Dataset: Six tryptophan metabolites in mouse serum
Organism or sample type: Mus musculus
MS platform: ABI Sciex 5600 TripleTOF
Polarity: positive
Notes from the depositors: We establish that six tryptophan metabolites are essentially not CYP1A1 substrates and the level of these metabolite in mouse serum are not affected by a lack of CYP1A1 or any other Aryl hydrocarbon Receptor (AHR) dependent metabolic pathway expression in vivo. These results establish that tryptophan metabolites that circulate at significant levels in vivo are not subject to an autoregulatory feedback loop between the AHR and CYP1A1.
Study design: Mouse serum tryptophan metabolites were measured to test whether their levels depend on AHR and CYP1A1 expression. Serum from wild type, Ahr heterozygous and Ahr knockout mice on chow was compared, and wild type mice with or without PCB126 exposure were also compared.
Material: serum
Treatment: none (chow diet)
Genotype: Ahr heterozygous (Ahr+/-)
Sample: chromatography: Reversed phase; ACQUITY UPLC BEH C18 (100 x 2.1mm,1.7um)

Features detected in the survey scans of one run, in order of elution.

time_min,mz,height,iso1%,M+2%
11.87,78.9985,9.1e1,-,-
11.87,72.9364,7.3e1,-,-
12.00,483.2543,8.8e2,-,-
12.00,261.1455,5.6e2,-,-
12.00,342.2629,4.4e2,-,-
12.00,221.1520,3.9e2,-,-
12.00,345.2046,1.4e2,-,-
12.04,473.3225,9.3e2,-,-
12.04,543.3217,5.4e2,-,-
12.04,455.3138,5.3e2,-,-
12.04,449.3223,4.7e2,-,-
12.04,431.3133,3.9e2,-,-
12.04,377.2274,2.5e2,-,-
12.04,997.6008,2.1e2,-,-
12.04,138.9791,1.8e2,-,-
12.04,335.2201,1.7e2,-,-
12.04,150.1265,1.4e2,-,-
12.04,378.2288,1.1e2,-,-
12.04,123.0981,9.3e1,-,-
12.04,70.9910,8.5e1,-,-
12.09,565.3347,3.6e2,-,-
12.09,587.3487,1.4e2,-,-
12.09,85.9402,1.3e2,-,-
12.09,90.5064,1.1e2,-,-
12.09,241.1791,1.0e2,-,-
12.13,439.3191,7.5e2,-,-
12.13,386.2887,5.1e2,-,-
12.13,195.0996,9.3e1,-,-
12.17,319.2268,2.4e2,-,-
12.22,323.1819,8.2e2,-,-
12.22,128.1065,8.1e1,-,-
12.26,423.1962,9.0e2,-,-
12.26,397.2159,4.1e2,-,-
12.30,353.1563,9.2e2,34,-
12.30,149.0230,3.6e2,-,-
12.30,348.2025,2.5e2,-,-
12.30,213.1477,2.5e2,-,-
12.35,436.2541,7.1e2,-,-
12.35,462.2772,5.3e2,63,-
12.35,623.3974,3.5e2,-,-
12.35,366.1379,3.2e2,-,-
12.35,401.2277,2.3e2,-,-
12.35,426.9965,1.7e2,-,-
12.35,451.2822,1.4e2,-,-
12.39,319.1608,7.6e2,33,-
12.39,529.2585,7.3e2,-,-
12.39,835.6577,5.7e2,-,-
12.39,550.3328,5.7e2,-,-
12.39,572.3395,5.5e2,-,-
12.39,528.3159,5.3e2,84,-
12.39,447.2897,4.5e2,-,-
12.39,440.2650,4.4e2,-,-
12.39,279.1558,4.4e2,-,-
12.39,480.2753,3.8e2,-,-
12.39,345.1450,3.8e2,-,-
12.39,365.1913,3.5e2,-,-
12.39,139.1116,3.1e2,-,-
12.39,535.3411,3.0e2,-,-
12.39,594.3590,3.0e2,-,-
12.39,392.2288,2.9e2,-,-
12.39,526.3421,2.8e2,-,-
12.39,211.1693,2.8e2,-,-
12.39,506.3030,2.8e2,-,-
12.39,413.2634,2.6e2,-,-
12.39,376.2317,2.2e2,-,-
12.39,253.1791,1.8e2,-,-
12.39,460.3013,1.7e2,-,-
12.39,186.2213,1.5e2,-,-
12.43,347.1792,4.4e2,-,-
12.43,638.3743,3.6e2,-,-
12.43,568.3329,2.4e2,-,-
12.48,277.1406,1.0e3,-,-
12.48,415.2303,7.7e2,-,-
12.48,518.3234,6.5e2,-,-
12.48,213.1090,4.9e2,-,-
12.48,491.3148,4.7e2,-,-
12.48,351.2111,4.7e2,-,-
12.48,469.3328,3.8e2,-,-
12.48,279.1591,3.6e2,-,-
12.48,464.2797,3.6e2,-,-
12.48,433.2461,3.3e2,-,-
12.48,271.1899,3.2e2,-,-
12.48,266.1728,3.2e2,-,-
12.48,217.1038,3.1e2,-,-
12.48,398.8440,2.7e2,-,-
12.48,600.3263,2.6e2,-,-
12.48,373.2179,2.4e2,-,-
12.48,480.2797,2.4e2,-,-
12.48,369.2252,2.3e2,-,-
12.48,289.1426,2.1e2,-,-
12.48,360.1811,2.0e2,-,-
12.48,209.1521,1.9e2,-,-
12.48,145.9539,1.7e2,-,-
12.52,293.1722,3.3e2,-,-
12.52,483.3098,3.3e2,-,-
12.52,527.3014,2.4e2,-,-
12.52,295.1528,2.2e2,-,-
12.52,233.1141,1.8e2,-,-
12.56,277.1780,8.1e2,-,-
12.56,353.2268,3.5e2,-,-
12.56,483.2973,3.2e2,-,-
12.56,471.3064,3.2e2,-,-
12.61,229.1428,1.0e3,-,-
12.61,463.3042,7.4e2,-,-
12.61,263.1608,2.9e2,-,-
12.65,389.2657,9.3e2,-,-
12.65,557.3377,6.2e2,-,-
12.65,579.3492,5.3e2,36,-
12.65,371.2539,4.6e2,-,-
12.65,361.2725,4.0e2,-,-
12.65,532.8467,3.8e2,-,-
12.65,488.8209,3.0e2,-,-
12.65,546.3482,2.7e2,-,-
12.65,433.3268,2.6e2,-,-
12.65,576.3279,2.4e2,-,-
12.65,556.3015,2.3e2,-,-
12.65,469.3168,2.3e2,-,-
12.65,375.1505,1.8e2,-,-
12.69,327.2169,7.7e2,-,-
12.69,535.3254,7.2e2,-,-
12.69,513.3117,6.9e2,-,-
12.69,491.2989,6.1e2,38,-
12.69,601.3624,5.7e2,-,-
12.69,411.2343,5.7e2,-,-
12.69,495.3061,4.7e2,-,-
12.69,480.3029,3.8e2,-,-
12.69,305.1716,3.4e2,-,-
12.69,520.3370,3.4e2,-,-
12.69,489.3191,3.2e2,-,-
12.69,576.8726,3.2e2,90,-
12.69,362.2519,2.7e2,-,-
12.69,171.1001,2.3e2,-,-
12.69,467.3078,2.3e2,-,-
12.69,578.3438,2.1e2,-,-
12.69,383.1804,2.0e2,-,-
12.69,283.1884,1.6e2,-,-
12.69,193.1580,1.5e2,-,-
12.69,321.2431,1.3e2,-,-
12.69,136.1111,1.2e2,-,-
12.74,319.1869,8.8e2,-,-
12.74,566.3198,8.4e2,-,-
12.74,473.3217,7.4e2,-,-
12.74,337.1979,4.0e2,-,-
12.74,331.2619,3.8e2,-,-
12.74,279.1936,3.6e2,-,-
12.74,350.2537,3.5e2,-,-
12.74,275.1612,2.1e2,-,-
12.74,55.0086,1.8e2,-,-
12.74,90.5066,1.6e2,-,-
12.78,281.1716,3.5e2,-,-
12.78,223.1682,3.0e2,-,-
12.78,487.2974,2.9e2,-,-
12.78,534.3161,2.5e2,-,-
12.78,503.2994,2.3e2,-,-
12.78,123.0803,9.9e1,-,-
12.82,351.2525,2.8e2,-,-
12.82,309.1673,2.2e2,-,-
12.82,429.2915,1.6e2,-,-
12.82,100.9560,1.3e2,-,-
12.86,241.1408,1.0e3,-,-
12.86,540.3621,8.5e2,-,-
12.86,374.2286,1.7e2,-,-
12.86,538.3467,1.6e2,-,-
12.86,97.9994,1.5e2,-,-
12.91,317.2311,1.0e3,-,-
12.91,652.3947,3.8e2,-,-
12.91,505.3299,3.4e2,-,-
12.91,359.2185,1.8e2,-,-
12.91,674.9155,1.5e2,-,-
12.95,373.2737,1.0e3,-,-
12.95,593.3820,5.2e2,-,-
12.95,637.4123,4.4e2,-,-
12.95,549.3566,3.5e2,-,-
12.95,681.4373,3.5e2,-,-
12.95,415.3190,3.3e2,-,-
12.95,725.4667,2.8e2,-,-
12.95,78.9986,2.0e2,-,-
12.95,108.0801,1.9e2,-,-
12.95,173.0781,1.5e2,-,-
12.95,241.1037,1.3e2,-,-
12.99,265.1785,5.4e2,-,-
12.99,392.2276,2.3e2,-,-
12.99,430.3752,2.1e2,-,-
12.99,313.1415,1.9e2,-,-
13.04,465.2470,8.3e2,-,-
13.04,307.1877,4.8e2,-,-
13.04,590.3185,2.4e2,-,-
13.04,239.1625,2.2e2,-,-
13.08,594.3779,3.5e2,-,-
13.08,564.3471,3.5e2,-,-
13.08,605.3789,3.3e2,-,-
13.08,431.3108,2.1e2,-,-
13.12,659.4072,1.1e3,-,-
13.12,251.1642,9.1e2,-,-
13.12,491.3004,6.4e2,-,-
13.12,783.5022,6.2e2,-,-
13.12,425.2572,5.5e2,-,-
13.12,435.8065,5.4e2,75,-
13.12,351.2125,4.6e2,-,-
13.12,444.7968,3.8e2,-,-
13.12,393.2205,3.8e2,-,-
13.12,533.3494,3.6e2,-,-
13.12,474.2604,3.3e2,-,-
13.12,628.3594,3.1e2,-,-
13.12,488.8213,3.1e2,-,-
13.12,627.9068,3.0e2,-,-
13.12,295.2253,3.0e2,-,-
13.12,342.2778,2.8e2,-,-
13.12,621.2958,2.4e2,-,-
13.12,348.2052,1.9e2,-,-
13.17,422.7820,4.2e2,-,-
13.17,409.2561,3.4e2,-,-
13.17,789.5489,3.0e2,-,-
13.21,695.4532,1.0e3,-,-
13.21,331.1918,5.5e2,-,-
13.21,423.2691,3.7e2,-,-
13.25,651.4261,1.1e3,-,-
13.25,386.3251,7.3e2,-,-
13.25,646.4704,6.6e2,-,-
13.25,538.3431,3.9e2,-,-
13.25,731.5833,3.8e2,-,-
13.25,788.5369,3.7e2,-,-
13.25,553.3556,3.6e2,-,-
13.25,143.9580,2.9e2,-,-
13.25,108.0800,2.6e2,-,-
13.30,124.9639,9.0e2,-,-
13.30,608.3870,7.1e2,-,-
13.30,335.2196,4.7e2,-,-
13.30,603.2904,3.6e2,-,-
13.30,333.2037,3.3e2,-,-
13.30,469.3655,3.1e2,-,-
13.34,498.3094,8.4e2,-,-
13.34,509.3277,7.0e2,-,-
13.34,249.1835,5.9e2,-,-
13.34,539.8561,5.5e2,-,-
13.34,583.8811,4.5e2,69,-
13.34,562.3687,4.4e2,-,-
13.34,321.2422,2.4e2,-,-
13.38,473.8152,9.2e2,-,-
13.38,495.8280,7.9e2,-,-
13.38,98.9606,4.1e2,-,-
13.38,124.0861,4.1e2,-,-
13.43,824.6152,7.2e2,-,-
13.43,805.5522,6.1e2,-,-
13.43,498.3408,5.4e2,-,-
13.43,430.3741,5.1e2,-,-
13.43,929.5915,5.0e2,-,-
13.43,532.3501,4.5e2,-,-
13.43,356.7932,2.8e2,-,-
13.47,836.6090,1.1e3,-,-
13.47,471.3145,7.9e2,-,-
13.47,479.2978,6.7e2,-,-
13.47,454.2899,6.5e2,-,-
13.47,634.9160,5.3e2,-,-
13.51,615.3809,9.6e2,55,-
13.51,740.4327,8.0e2,-,-
13.51,410.2566,7.1e2,-,-
13.56,814.5350,1.1e3,-,-
13.56,356.2926,1.0e3,-,-
13.56,704.5128,1.0e3,-,-
13.56,582.3751,1.0e3,-,-
13.56,748.5407,9.5e2,-,-
13.56,480.3051,9.3e2,-,-
13.56,825.6124,9.1e2,46,-
13.56,538.3488,8.6e2,-,-
13.56,752.5157,8.1e2,-,-
13.56,676.4179,7.7e2,-,-
13.56,122.0956,6.4e2,-,-
13.56,126.9609,4.6e2,-,-
13.60,435.3047,7.5e2,-,-
13.60,775.5670,7.5e2,-,-
13.60,571.8593,7.4e2,-,-
13.60,878.5680,7.1e2,-,-
13.60,701.5566,6.4e2,-,-
13.60,581.3613,6.1e2,-,-
13.60,445.3654,5.9e2,-,-
13.60,771.6073,5.5e2,-,-
13.60,604.3856,5.3e2,-,-
13.60,854.5653,4.7e2,-,-
13.60,84.9940,3.6e2,-,-
13.60,60.0440,3.1e2,-,-
13.64,685.9473,1.1e3,-,-
13.64,506.3585,8.4e2,-,-
13.64,708.4625,4.5e2,-,-
13.73,529.3099,1.0e3,-,-
13.73,450.2973,9.6e2,-,-
13.73,655.4191,7.5e2,-,-
13.77,650.4033,1.1e3,-,-
13.77,878.5554,1.1e3,-,-
13.77,943.6117,1.0e3,-,-
13.77,361.2740,9.0e2,-,-
13.77,595.4180,7.7e2,-,-
13.77,228.1937,6.3e2,-,-
13.77,879.5732,5.1e2,-,-
13.81,543.3768,9.0e2,-,-
13.81,399.3415,6.1e2,-,-
13.90,490.3414,8.1e2,-,-
14.07,680.4559,9.5e2,-,-
14.12,549.8906,1.1e3,-,-
14.16,319.1619,6.7e2,-,-
14.20,371.2645,8.1e2,-,-
14.25,754.5685,1.0e3,-,-
14.25,517.3493,9.7e2,-,-
14.25,802.6175,9.3e2,-,-
14.33,184.0713,8.7e2,-,-
14.42,731.5752,7.9e2,-,-
14.46,835.5972,9.5e2,-,-
14.46,805.5477,8.9e2,-,-
14.51,124.9636,9.6e2,-,-
14.51,352.7914,8.2e2,-,-
14.63,695.9784,6.5e2,-,-
14.63,840.5692,5.6e2,-,-
14.68,696.4782,9.6e2,-,-
14.72,758.0035,1.0e3,-,-
14.72,126.9608,6.6e2,-,-
14.72,60.0443,4.5e2,-,-
14.72,69.9938,3.7e2,-,-
14.76,731.5313,1.1e3,-,-
14.76,329.2694,1.1e3,-,-
14.76,632.4202,1.0e3,-,-
14.76,676.5435,8.6e2,-,-
14.76,523.8615,8.6e2,-,-
14.76,760.4901,7.1e2,-,-
14.76,871.5500,7.0e2,-,-
14.76,839.5600,6.2e2,-,-
14.76,771.5144,6.1e2,-,-
14.81,526.3386,1.1e3,61,-
14.81,643.9153,9.6e2,-,-
14.81,515.3447,5.9e2,-,-
14.85,588.3901,8.9e2,58,-
14.85,501.8486,7.2e2,64,-
14.89,713.9800,9.6e2,-,-
14.89,418.7389,6.1e2,-,-
14.89,380.7522,5.1e2,-,-
14.89,563.3482,3.7e2,-,-
14.89,371.7651,3.6e2,-,-
14.94,705.9759,5.0e2,-,-
14.98,691.9656,1.1e3,88,-
14.98,694.4450,1.0e3,94,-
14.98,574.8941,9.1e2,100,-
14.98,566.3777,7.2e2,-,-
14.98,482.3130,6.2e2,-,-
14.98,408.3479,4.6e2,-,-
14.98,471.3188,4.3e2,-,-
15.02,577.3722,1.0e3,57,-
15.07,669.9526,1.0e3,128,-
15.07,813.5442,8.6e2,-,-
15.07,397.3823,7.8e2,-,-
15.07,651.4458,7.3e2,-,-
15.07,425.2472,7.1e2,-,-
15.07,661.4379,6.6e2,-,-
15.07,443.3307,6.2e2,-,-
15.07,705.4655,5.6e2,-,-
15.07,811.5224,5.3e2,99,-
15.07,934.5220,4.9e2,-,-
15.07,849.5696,4.7e2,-,-
15.07,441.2070,4.2e2,-,-
15.07,419.7383,3.5e2,-,-
15.11,717.5621,9.6e2,-,-
15.11,789.5035,5.8e2,-,-
15.11,772.5357,5.6e2,-,-
15.11,397.1828,5.1e2,-,-
15.11,847.5491,4.5e2,-,-
15.15,767.4925,9.3e2,-,-
15.15,846.5961,7.6e2,-,-
15.15,903.5359,7.1e2,-,-
15.15,774.5454,5.7e2,-,-
15.15,814.5348,5.2e2,-,-
15.20,227.2002,1.1e3,-,-
15.20,787.5284,9.5e2,-,-
15.20,647.9398,8.2e2,-,-
15.20,848.5543,7.7e2,-,-
15.20,856.5734,6.3e2,-,-
15.20,651.4166,5.7e2,-,-
15.20,887.5599,5.5e2,-,-
15.20,825.5681,5.1e2,-,-
15.24,618.4267,1.1e3,-,-
15.24,664.4147,1.0e3,-,-
15.24,718.5613,1.0e3,-,-
15.24,740.5541,9.9e2,65,-
15.24,862.6237,9.7e2,-,-
15.24,685.4363,9.7e2,-,-
15.24,445.3661,8.4e2,-,-
15.24,381.3530,8.3e2,-,-
15.24,864.6389,7.8e2,-,-
15.24,213.1848,7.8e2,-,-
15.24,199.1684,7.8e2,-,-
15.24,798.5566,7.5e2,-,-
15.24,816.5677,7.3e2,-,-
15.24,228.1993,5.7e2,-,-
15.24,661.5287,4.6e2,-,-
15.24,734.4870,4.5e2,-,-
15.24,241.2165,4.3e2,-,-
15.28,792.5559,1.1e3,-,-
15.28,755.5748,1.0e3,-,-
15.28,868.5288,1.0e3,-,-
15.28,608.3901,9.9e2,-,-
15.28,547.5063,9.7e2,-,-
15.28,761.5844,9.6e2,-,-
15.28,796.5440,9.6e2,-,-
